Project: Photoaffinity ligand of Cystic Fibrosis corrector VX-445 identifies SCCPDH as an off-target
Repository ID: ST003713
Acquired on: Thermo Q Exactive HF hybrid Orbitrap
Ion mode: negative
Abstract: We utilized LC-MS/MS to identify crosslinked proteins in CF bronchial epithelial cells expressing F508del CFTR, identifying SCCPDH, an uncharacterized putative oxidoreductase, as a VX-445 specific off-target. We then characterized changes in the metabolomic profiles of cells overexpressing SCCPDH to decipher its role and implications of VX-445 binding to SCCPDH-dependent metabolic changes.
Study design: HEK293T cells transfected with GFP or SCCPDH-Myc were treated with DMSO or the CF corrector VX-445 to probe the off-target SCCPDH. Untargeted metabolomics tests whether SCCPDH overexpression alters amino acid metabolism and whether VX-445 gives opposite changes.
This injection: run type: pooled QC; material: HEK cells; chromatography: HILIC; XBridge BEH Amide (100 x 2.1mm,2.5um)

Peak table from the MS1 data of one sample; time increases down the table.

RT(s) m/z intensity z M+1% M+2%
258 280.070 2.8e4 - - -
258 198.497 2.5e4 - - -
259 270.065 2.2e5 - - -
259 267.074 1.9e5 - - -
259 139.019 1.5e5 - - -
259 306.041 9.5e4 - - -
259 303.050 7.1e4 - - -
259 449.006 4.8e4 - - -
259 303.354 3.4e4 - - -
259 302.991 3.1e4 - - -
259 149.045 2.9e4 - - -
259 305.047 2.4e4 - - -
260 258.819 1.6e5 - - -
260 256.822 1.5e5 - - -
260 267.010 6.6e4 - - -
260 387.079 5.9e4 - - -
260 260.816 5.6e4 - - -
260 381.019 4.4e4 - - -
260 201.040 4.3e4 - - -
260 413.025 3.9e4 - - -
260 417.000 3.9e4 - - -
260 217.013 3.1e4 - - -
260 489.020 2.5e4 - - -
261 168.835 6.8e4 - - -
261 220.988 4.9e4 - - -
261 202.997 3.9e4 - - -
261 138.859 3.8e4 - - -
261 288.908 3.3e4 - - -
261 331.022 3.3e4 - - -
261 307.029 3.2e4 - - -
261 167.836 2.8e4 - - -
261 213.871 2.6e4 - - -
262 351.102 1.2e5 - - -
262 221.903 1.2e5 - - -
262 229.134 8.7e4 - - -
262 102.056 8.0e4 - - -
262 172.842 5.3e4 - - -
262 299.016 5.2e4 - - -
262 226.048 4.9e4 - - -
262 169.833 4.4e4 - - -
262 134.943 4.2e4 - - -
262 211.874 3.5e4 - - -
262 409.013 2.4e4 - - -
262 160.879 2.4e4 - - -
263 134.894 2.0e5 - - -
263 524.300 9.8e4 1 25 -
263 349.013 6.2e4 - - -
263 174.946 5.4e4 - - -
263 333.800 2.5e4 - - -
263 158.850 2.4e4 - - -
265 153.868 1.8e5 - - -
265 208.934 1.7e5 - - -
265 210.931 1.1e5 - - -
265 187.072 8.1e4 - - -
265 285.000 6.8e4 - - -
265 136.891 6.0e4 - - -
265 162.831 5.5e4 - - -
265 172.957 5.5e4 - - -
265 154.947 3.2e4 - - -
265 394.997 2.9e4 - - -
265 170.829 2.8e4 - - -
265 142.972 2.8e4 - - -
266 166.017 1.3e5 - - -
266 155.865 1.2e5 - - -
266 78.959 1.2e5 - - -
266 235.004 6.1e4 - - -
266 100.933 5.5e4 - - -
266 191.816 5.4e4 - - -
266 317.830 4.7e4 - - -
266 177.913 4.6e4 - - -
266 117.019 3.9e4 - - -
266 137.873 3.6e4 - - -
266 160.339 3.5e4 - - -
266 162.326 3.3e4 - - -
266 185.006 3.2e4 - - -
266 249.019 3.1e4 - - -
266 286.912 3.1e4 - - -
266 157.862 3.1e4 - - -
266 177.859 2.8e4 - - -
266 223.839 2.7e4 - - -
266 153.000 2.6e4 - - -
266 340.683 2.6e4 - - -
266 180.859 2.5e4 - - -
266 213.880 2.4e4 - - -
268 132.946 1.3e5 - - -
268 170.833 1.1e5 - - -
268 136.862 1.1e5 - - -
268 160.848 8.1e4 - - -
268 172.829 7.3e4 - - -
268 162.830 7.0e4 - - -
268 317.006 6.6e4 - - -
268 174.839 6.0e4 - - -
268 252.994 4.8e4 - - -
268 261.893 3.7e4 - - -
268 150.041 3.5e4 - - -
268 335.796 3.4e4 - - -
268 355.001 3.0e4 - - -
268 173.842 2.7e4 - - -
268 495.028 2.4e4 - - -
269 219.845 2.2e5 - - -
